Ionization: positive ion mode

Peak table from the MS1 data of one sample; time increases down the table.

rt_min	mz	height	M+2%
2.29	500.923	9.2e3	-
2.29	340.684	8.3e3	-
2.29	129.979	4.5e3	-
2.29	446.262	4.5e3	-
2.29	257.979	6.0e3	-
2.29	529.292	4.2e3	-
2.29	534.602	4.0e3	-
2.29	501.590	3.9e3	-
2.30	277.103	1.8e4	-
2.30	136.061	1.4e4	-
2.30	133.085	7.4e3	-
2.30	382.208	7.0e3	-
2.30	299.098	5.3e3	-
2.30	360.019	4.8e3	-
2.31	231.907	5.3e3	-
2.31	272.936	7.3e3	-
2.31	569.068	6.1e3	-
2.31	568.745	5.0e3	-
2.32	569.318	6.6e3	-
2.33	346.221	1.4e4	-
2.33	166.121	7.5e3	-
2.33	170.060	3.5e4	-
2.33	243.184	3.2e4	-
2.33	159.092	2.3e4	-
2.33	115.053	2.0e4	-
2.33	188.318	1.9e4	-
2.33	130.065	1.2e4	-
2.33	142.065	1.1e4	-
2.33	145.083	7.3e3	-
2.33	243.044	7.2e3	-
2.33	372.999	6.2e3	-
2.33	284.068	4.8e3	-
2.34	132.079	2.1e4	-
2.34	117.057	1.9e4	-
2.34	178.132	1.6e4	-
2.34	289.049	1.6e4	-
2.34	227.078	1.0e4	-
2.34	306.038	7.9e3	-
2.34	438.588	5.0e3	-
2.34	160.074	4.9e3	-
2.34	622.327	6.9e3	-
2.34	622.074	5.2e3	-
2.35	414.908	1.2e4	-
2.35	416.251	7.6e3	-
2.35	498.064	4.7e3	-
2.35	590.315	4.5e3	-
2.36	325.520	4.8e3	-
2.37	368.128	8.6e3	-
2.37	324.136	8.5e3	-
2.37	234.078	5.6e3	-
2.37	386.629	1.6e4	-
2.37	734.303	1.2e4	-
2.38	577.260	9.6e3	-
2.38	273.955	7.9e3	-
2.38	218.977	5.1e3	-
2.38	114.090	5.9e3	-
2.39	255.945	1.4e4	-
2.39	218.974	4.4e3	-
2.40	459.242	1.2e4	-
2.40	448.250	1.1e4	-
2.40	456.233	9.7e3	-
2.40	304.493	7.8e3	-
2.40	459.740	5.1e3	-
2.40	692.374	4.1e3	-
2.41	218.151	8.8e3	-
2.41	118.121	6.8e3	-
2.42	261.143	2.2e4	-
2.42	389.547	7.9e3	-
2.42	442.558	3.9e3	-
2.43	279.092	7.9e3	-
2.43	547.621	7.1e3	-
2.43	378.630	4.0e3	-
2.44	300.200	1.1e4	-
2.44	321.128	1.5e4	-
2.44	529.789	8.9e3	-
2.44	273.951	7.7e3	-
2.44	155.154	7.3e3	-
2.44	527.785	5.1e3	-
2.44	466.775	4.4e3	-
2.45	368.129	2.2e4	-
2.45	504.937	4.2e3	-
2.45	324.138	2.2e4	-
2.46	272.933	7.5e3	-
2.46	622.312	4.2e3	-
2.47	547.955	8.9e3	-
2.47	506.271	6.8e3	-
2.47	257.975	5.7e3	-
2.48	506.519	6.6e3	-
2.48	147.035	4.3e3	-
2.49	314.547	2.7e4	-
2.49	298.041	7.4e3	-
2.49	333.879	6.0e3	-
2.49	301.120	6.0e3	-
2.49	361.125	5.1e3	-
2.49	431.104	3.1e4	9
2.49	160.043	3.0e4	-
2.49	296.573	1.7e4	-
2.49	287.062	1.2e4	-
2.49	174.022	1.1e4	-
2.49	424.896	7.9e3	-
2.49	494.626	7.9e3	-
2.49	241.032	7.0e3	-
2.49	333.087	5.7e3	-
2.49	315.546	5.6e3	-
2.49	628.087	5.1e3	-
2.49	683.298	4.8e3	-
2.49	414.076	4.3e3	-
2.49	306.560	4.3e3	-
2.49	469.052	4.2e3	-
2.49	371.225	3.9e3	-
2.50	522.291	7.0e3	-
2.50	520.245	5.6e3	-
2.50	371.219	4.4e3	-
2.50	505.598	4.4e3	-
2.50	760.879	3.9e3	-
2.51	269.126	9.3e3	-
2.51	438.912	5.3e3	-
2.52	255.942	1.5e4	-
2.52	272.936	8.9e3	-
2.52	293.190	4.6e3	-
2.53	585.372	1.1e4	-
2.53	407.220	1.9e4	9
2.53	523.232	7.4e3	-
2.53	765.372	6.8e3	-
2.53	392.930	5.1e3	-
2.54	420.924	1.0e4	-
2.54	295.128	6.6e3	-
2.54	324.084	5.8e3	-
2.54	396.873	5.8e3	-
2.54	231.904	5.3e3	-
2.54	130.158	4.5e3	-
2.56	345.227	6.7e3	-
2.56	365.156	1.1e4	-
2.56	257.979	5.5e3	-
2.57	653.325	8.2e3	-
2.57	346.141	4.9e3	-
2.58	139.017	9.3e3	-
2.58	463.907	8.1e3	-
2.58	236.999	5.7e3	-
2.58	358.199	1.0e4	-
2.58	472.290	7.9e3	-
2.58	388.605	7.5e3	-
2.58	372.220	5.7e3	-
2.58	526.048	4.1e3	-
2.59	246.167	1.3e4	-
2.59	272.933	9.0e3	-
2.59	526.293	4.1e3	-
2.60	410.237	5.1e3	-
2.60	512.539	3.9e3	-
2.61	709.937	3.2e4	-
2.61	710.080	3.0e4	-
2.61	828.096	2.5e4	-
2.61	710.223	2.1e4	-
2.61	709.795	2.0e4	-
2.61	827.920	1.7e4	-
2.61	828.424	1.5e4	-
2.61	710.365	1.3e4	-
2.61	621.445	8.3e3	-
2.61	621.318	8.2e3	-
2.61	709.652	8.0e3	-
2.61	710.508	7.1e3	-
2.61	660.776	6.3e3	-
2.61	621.199	6.1e3	-
2.61	770.731	6.0e3	-
2.61	621.570	6.0e3	-
2.61	660.632	5.6e3	-
2.61	828.756	5.3e3	-
2.61	452.728	5.0e3	-
2.61	834.416	4.9e3	-
2.61	770.572	4.7e3	-
2.61	834.244	4.5e3	-
2.61	993.904	4.4e3	-
2.61	410.431	4.4e3	-
2.61	661.064	4.3e3	-
2.61	679.069	4.1e3	-
2.61	715.501	3.9e3	-
2.61	993.302	3.9e3	-
2.61	652.804	3.3e4	-
2.61	255.942	1.4e4	-
2.61	448.190	8.9e3	-
2.61	993.506	5.1e3	-
2.61	993.703	4.3e3	-
2.61	660.913	4.1e3	-
2.61	715.357	3.9e3	-
2.62	745.417	1.0e4	-
2.62	392.186	7.5e3	-
2.62	373.214	6.3e3	-
2.62	538.285	4.8e3	-
2.63	456.845	5.8e3	-
2.63	457.047	4.1e3	-
2.63	383.897	5.7e3	-
2.63	257.975	5.5e3	-
2.64	218.148	7.6e3	-
2.65	190.089	6.7e3	-
2.65	483.937	3.9e3	-
2.66	409.182	1.1e4	-
2.66	325.209	4.5e3	-
2.67	519.765	1.8e4	-
2.67	594.109	1.0e4	-
2.67	593.709	7.4e3	-
